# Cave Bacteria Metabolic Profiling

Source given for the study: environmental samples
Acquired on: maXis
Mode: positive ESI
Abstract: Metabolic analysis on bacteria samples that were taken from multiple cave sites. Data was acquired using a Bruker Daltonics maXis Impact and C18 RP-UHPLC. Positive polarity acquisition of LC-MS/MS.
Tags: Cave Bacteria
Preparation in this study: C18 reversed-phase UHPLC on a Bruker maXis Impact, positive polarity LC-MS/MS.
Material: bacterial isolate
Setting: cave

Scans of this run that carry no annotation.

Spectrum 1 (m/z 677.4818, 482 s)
(119.085, 7);
(125.056, 6);
(127.071, 6);
(136.982, 6);
(140.075, 7);
(165.090, 6);
(190.111, 6);
(259.161, 6);
(265.034, 7);
(271.113, 6);
(281.228, 6);
(327.229, 9);
(330.205, 6);
(399.929, 6);
(405.225, 6);
(407.264, 6);
(447.278, 6);
(519.314, 7);
(541.461, 6);
(613.238, 6);
(675.424, 8);
(677.478, 100)

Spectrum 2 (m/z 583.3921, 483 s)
(90.989, 2);
(107.086, 2);
(172.097, 2);
(193.159, 2);
(197.122, 2);
(275.200, 2);
(289.143, 2);
(305.237, 2);
(313.198, 3);
(324.855, 2);
(331.205, 2);
(371.231, 2);
(389.261, 4);
(391.230, 2);
(447.302, 3);
(478.106, 2);
(505.328, 5);
(535.106, 2);
(543.994, 2);
(564.401, 2);
(575.295, 2);
(583.392, 100)

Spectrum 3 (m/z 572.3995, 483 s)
(115.073, 23);
(117.092, 44);
(175.134, 24);
(255.155, 28);
(273.169, 25);
(313.196, 75);
(314.202, 29);
(331.209, 21);
(340.213, 28);
(389.253, 63);
(390.253, 22);
(445.284, 25);
(447.291, 82);
(448.297, 35);
(488.379, 20);
(505.330, 100);
(506.342, 23);
(512.359, 33);
(563.378, 63);
(564.380, 22);
(569.323, 26);
(570.323, 39)

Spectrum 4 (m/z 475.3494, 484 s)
(108.969, 11);
(129.985, 10);
(130.046, 10);
(137.031, 14);
(138.055, 34);
(158.076, 11);
(158.093, 12);
(167.068, 11);
(172.102, 19);
(184.887, 12);
(185.082, 35);
(186.087, 11);
(225.068, 52);
(241.161, 10);
(251.137, 10);
(254.099, 10);
(271.889, 11);
(378.193, 12);
(378.297, 43);
(379.302, 12);
(434.340, 11);
(475.349, 100)

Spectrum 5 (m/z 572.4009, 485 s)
(99.080, 19);
(117.090, 54);
(233.174, 17);
(255.156, 17);
(313.198, 50);
(327.229, 18);
(329.193, 20);
(331.213, 44);
(332.211, 42);
(389.249, 64);
(445.273, 27);
(447.295, 100);
(448.297, 39);
(487.329, 18);
(488.382, 19);
(503.315, 21);
(505.335, 48);
(506.338, 39);
(563.378, 34);
(564.379, 18);
(569.311, 69);
(570.316, 24)

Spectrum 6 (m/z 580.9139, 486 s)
(101.102, 12);
(117.091, 28);
(133.086, 20);
(172.096, 17);
(175.133, 17);
(186.125, 21);
(211.096, 100);
(212.094, 15);
(271.120, 23);
(293.169, 17);
(293.207, 12);
(313.198, 20);
(331.213, 13);
(389.250, 28);
(390.248, 21);
(425.147, 12);
(447.294, 31);
(448.292, 13);
(521.308, 17);
(543.030, 13);
(563.374, 14);
(579.346, 22)

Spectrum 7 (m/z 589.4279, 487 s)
(172.094, 11);
(174.068, 5);
(175.067, 5);
(179.117, 5);
(182.893, 6);
(184.890, 8);
(194.064, 5);
(203.091, 5);
(207.034, 5);
(222.892, 5);
(238.149, 5);
(280.019, 5);
(305.245, 8);
(324.985, 5);
(331.228, 6);
(334.206, 6);
(378.337, 5);
(415.242, 5);
(477.242, 5);
(479.720, 5);
(561.303, 5);
(589.430, 100)

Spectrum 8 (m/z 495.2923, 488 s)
(99.974, 9);
(121.064, 9);
(130.092, 11);
(133.084, 16);
(139.074, 41);
(141.909, 11);
(149.061, 10);
(167.072, 43);
(168.073, 15);
(185.080, 61);
(186.086, 20);
(212.096, 9);
(240.088, 16);
(241.148, 13);
(383.161, 14);
(389.064, 9);
(391.049, 9);
(422.222, 9);
(435.274, 36);
(436.263, 11);
(479.242, 9);
(495.291, 100)

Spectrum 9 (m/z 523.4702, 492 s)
(89.058, 40);
(95.087, 35);
(107.048, 34);
(111.137, 37);
(123.119, 31);
(172.097, 34);
(184.888, 37);
(211.143, 48);
(224.009, 31);
(239.064, 32);
(268.939, 33);
(300.966, 53);
(305.248, 38);
(305.272, 32);
(306.982, 32);
(343.978, 32);
(354.034, 33);
(440.335, 57);
(475.307, 34);
(520.311, 38);
(521.313, 43);
(523.471, 100)

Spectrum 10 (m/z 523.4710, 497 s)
(81.070, 33);
(95.084, 25);
(96.086, 26);
(111.115, 23);
(147.082, 22);
(156.809, 28);
(172.099, 43);
(207.210, 23);
(238.109, 29);
(249.188, 22);
(254.101, 34);
(285.014, 23);
(292.953, 24);
(293.180, 26);
(298.287, 22);
(325.017, 29);
(325.060, 27);
(381.069, 26);
(434.921, 24);
(517.378, 23);
(521.330, 28);
(523.472, 100)

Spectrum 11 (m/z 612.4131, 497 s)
(80.949, 2);
(92.981, 2);
(136.072, 2);
(175.135, 2);
(183.014, 2);
(210.081, 3);
(242.104, 3);
(246.103, 2);
(249.110, 4);
(255.062, 2);
(313.198, 2);
(343.223, 3);
(389.252, 4);
(390.247, 3);
(447.293, 3);
(448.298, 2);
(505.346, 3);
(563.362, 4);
(564.413, 2);
(609.351, 2);
(610.355, 2);
(612.413, 100)

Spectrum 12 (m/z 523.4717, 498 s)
(95.085, 57);
(98.965, 37);
(110.109, 32);
(133.084, 27);
(157.016, 27);
(169.036, 29);
(172.098, 100);
(202.908, 27);
(207.210, 32);
(244.087, 28);
(254.100, 29);
(282.102, 33);
(284.816, 37);
(284.974, 37);
(303.040, 35);
(353.006, 29);
(364.064, 27);
(381.061, 29);
(469.274, 31);
(521.312, 83);
(521.395, 30);
(523.476, 87)

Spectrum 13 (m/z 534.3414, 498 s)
(87.042, 6);
(171.030, 3);
(172.096, 8);
(173.102, 3);
(184.094, 3);
(219.177, 3);
(221.122, 4);
(222.111, 3);
(230.192, 3);
(304.148, 4);
(319.259, 4);
(335.220, 5);
(345.233, 3);
(407.204, 3);
(422.214, 33);
(423.216, 7);
(423.281, 3);
(442.319, 4);
(475.311, 4);
(478.272, 9);
(479.287, 3);
(534.340, 100)

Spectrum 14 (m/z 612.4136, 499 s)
(49.010, 1);
(117.090, 3);
(186.123, 2);
(210.080, 1);
(215.134, 1);
(254.098, 1);
(313.197, 3);
(331.211, 2);
(348.932, 1);
(358.230, 2);
(371.279, 1);
(389.251, 4);
(424.279, 1);
(437.221, 1);
(447.293, 3);
(448.295, 1);
(490.764, 1);
(505.335, 2);
(563.376, 1);
(582.326, 1);
(610.370, 2);
(612.414, 100)

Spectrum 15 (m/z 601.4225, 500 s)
(107.047, 39);
(117.089, 50);
(163.110, 47);
(175.132, 49);
(186.123, 35);
(233.170, 27);
(267.125, 88);
(313.200, 59);
(323.184, 82);
(331.212, 55);
(332.212, 25);
(371.242, 54);
(389.249, 96);
(390.255, 48);
(415.181, 24);
(429.281, 41);
(447.293, 100);
(448.292, 32);
(505.334, 86);
(506.342, 40);
(561.365, 27);
(563.376, 57)

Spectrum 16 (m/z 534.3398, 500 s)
(136.081, 12);
(162.906, 11);
(163.005, 11);
(172.096, 20);
(184.888, 26);
(195.082, 12);
(200.030, 12);
(211.055, 18);
(214.083, 10);
(239.141, 13);
(254.100, 14);
(259.049, 11);
(279.195, 10);
(361.323, 13);
(404.220, 12);
(414.259, 11);
(422.217, 38);
(423.213, 12);
(447.068, 11);
(478.274, 14);
(495.983, 10);
(534.344, 100)

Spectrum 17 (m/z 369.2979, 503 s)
(89.050, 6);
(113.099, 7);
(123.083, 7);
(124.938, 7);
(125.063, 7);
(125.945, 7);
(152.994, 6);
(157.011, 7);
(157.099, 7);
(158.089, 7);
(167.019, 6);
(176.987, 13);
(183.046, 7);
(187.004, 9);
(187.987, 6);
(192.007, 6);
(195.072, 6);
(225.144, 7);
(237.153, 6);
(307.048, 6);
(327.228, 8);
(369.299, 100)

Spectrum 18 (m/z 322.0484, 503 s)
(145.108, 7);
(167.015, 12);
(167.034, 9);
(183.007, 9);
(186.006, 9);
(201.024, 17);
(206.109, 8);
(215.987, 14);
(216.021, 12);
(227.988, 9);
(230.000, 14);
(233.046, 8);
(245.998, 30);
(248.008, 16);
(260.011, 52);
(262.017, 9);
(278.024, 57);
(290.020, 70);
(291.024, 10);
(308.033, 100);
(309.037, 10);
(322.049, 51)

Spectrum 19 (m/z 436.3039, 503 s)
(109.102, 22);
(133.100, 24);
(151.053, 23);
(161.135, 24);
(172.097, 30);
(175.141, 22);
(180.987, 28);
(184.890, 41);
(184.990, 24);
(185.885, 27);
(193.163, 24);
(213.102, 24);
(246.113, 25);
(260.048, 25);
(292.129, 22);
(324.178, 80);
(331.196, 22);
(343.204, 22);
(345.170, 21);
(347.182, 21);
(393.973, 21);
(436.305, 100)

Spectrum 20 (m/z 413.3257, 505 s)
(99.066, 8);
(102.060, 11);
(134.994, 10);
(138.965, 9);
(144.995, 9);
(153.061, 9);
(158.076, 10);
(160.127, 9);
(162.903, 9);
(171.149, 8);
(172.097, 10);
(175.149, 9);
(178.160, 10);
(179.069, 9);
(190.070, 8);
(192.867, 10);
(207.051, 12);
(237.123, 10);
(267.272, 10);
(342.207, 10);
(369.115, 10);
(413.322, 100)

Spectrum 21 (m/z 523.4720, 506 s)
(93.076, 30);
(95.086, 38);
(99.120, 23);
(101.062, 28);
(137.131, 20);
(138.053, 39);
(139.982, 25);
(172.097, 21);
(185.887, 25);
(188.077, 20);
(198.070, 22);
(258.909, 23);
(301.098, 23);
(344.373, 20);
(351.056, 20);
(368.104, 20);
(369.161, 32);
(384.210, 21);
(385.257, 34);
(406.985, 21);
(410.759, 19);
(523.476, 100)

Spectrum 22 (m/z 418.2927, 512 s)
(90.978, 9);
(110.955, 9);
(133.088, 8);
(147.025, 10);
(148.923, 9);
(165.093, 10);
(217.975, 8);
(226.920, 8);
(234.111, 9);
(254.114, 9);
(254.165, 8);
(304.145, 11);
(305.161, 8);
(306.166, 16);
(307.169, 10);
(309.136, 8);
(347.186, 9);
(362.231, 14);
(373.346, 16);
(398.329, 8);
(416.264, 10);
(418.293, 100)

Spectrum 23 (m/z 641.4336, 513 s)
(117.092, 3);
(159.085, 2);
(184.887, 2);
(190.901, 2);
(242.853, 2);
(313.225, 2);
(371.237, 2);
(389.248, 4);
(429.284, 2);
(434.225, 2);
(447.293, 4);
(505.328, 2);
(506.334, 2);
(563.366, 3);
(605.466, 2);
(621.442, 2);
(626.104, 2);
(634.007, 2);
(634.117, 2);
(636.006, 2);
(639.437, 2);
(641.436, 100)

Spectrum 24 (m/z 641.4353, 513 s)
(157.105, 1);
(157.123, 2);
(184.885, 2);
(186.123, 2);
(197.118, 2);
(234.181, 1);
(274.160, 1);
(389.250, 3);
(390.248, 2);
(447.292, 2);
(448.294, 2);
(504.331, 2);
(505.340, 3);
(519.266, 1);
(523.478, 1);
(563.378, 2);
(565.383, 2);
(565.763, 1);
(573.248, 1);
(586.666, 1);
(597.452, 1);
(641.436, 100)

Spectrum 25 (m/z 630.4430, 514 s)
(115.076, 16);
(117.091, 30);
(157.122, 15);
(175.132, 47);
(180.084, 16);
(233.177, 21);
(255.162, 14);
(313.199, 26);
(331.209, 41);
(371.239, 26);
(389.252, 87);
(390.254, 34);
(445.276, 15);
(447.294, 100);
(448.297, 23);
(487.321, 14);
(503.320, 16);
(504.322, 21);
(505.339, 38);
(506.337, 23);
(563.372, 48);
(621.425, 30)

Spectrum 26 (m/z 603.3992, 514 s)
(173.218, 9);
(223.151, 9);
(252.137, 9);
(302.197, 9);
(314.190, 10);
(325.209, 21);
(334.118, 13);
(361.211, 22);
(381.274, 11);
(389.205, 8);
(390.196, 10);
(409.266, 17);
(410.270, 9);
(431.261, 10);
(491.271, 45);
(492.275, 13);
(521.398, 13);
(543.376, 35);
(544.381, 19);
(548.353, 10);
(601.396, 8);
(603.397, 100)

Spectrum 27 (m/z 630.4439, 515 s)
(115.074, 19);
(117.091, 63);
(175.137, 30);
(186.126, 15);
(233.174, 30);
(255.155, 18);
(313.200, 54);
(331.212, 52);
(371.241, 18);
(389.250, 100);
(390.251, 26);
(445.278, 16);
(447.295, 82);
(448.297, 21);
(504.327, 24);
(505.336, 74);
(545.375, 14);
(561.361, 23);
(563.379, 54);
(603.387, 15);
(621.423, 28);
(622.416, 17)

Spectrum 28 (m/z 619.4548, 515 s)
(115.074, 10);
(117.092, 20);
(157.122, 11);
(206.972, 10);
(310.944, 9);
(331.958, 21);
(391.972, 11);
(393.971, 23);
(395.955, 12);
(413.975, 16);
(415.972, 12);
(455.988, 42);
(457.985, 12);
(475.997, 22);
(477.992, 50);
(478.981, 9);
(495.997, 20);
(540.008, 100);
(541.013, 15);
(558.019, 49);
(559.023, 14);
(617.462, 18)

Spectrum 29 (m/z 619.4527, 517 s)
(87.044, 12);
(125.991, 9);
(243.937, 9);
(287.948, 16);
(289.944, 12);
(292.921, 9);
(311.951, 11);
(331.954, 18);
(351.961, 17);
(393.971, 38);
(411.980, 12);
(413.980, 19);
(415.977, 26);
(455.991, 17);
(475.995, 30);
(477.991, 36);
(478.980, 9);
(540.006, 100);
(541.007, 12);
(558.019, 51);
(602.013, 10);
(617.453, 9)

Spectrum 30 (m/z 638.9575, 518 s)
(157.101, 34);
(253.145, 36);
(284.813, 58);
(331.212, 46);
(333.272, 55);
(389.250, 54);
(390.259, 62);
(427.520, 39);
(447.292, 42);
(448.297, 45);
(505.331, 100);
(506.343, 93);
(524.497, 33);
(563.374, 40);
(569.326, 59);
(577.379, 45);
(620.288, 37);
(632.472, 33);
(634.218, 41);
(636.399, 90);
(637.383, 46);
(637.420, 46)
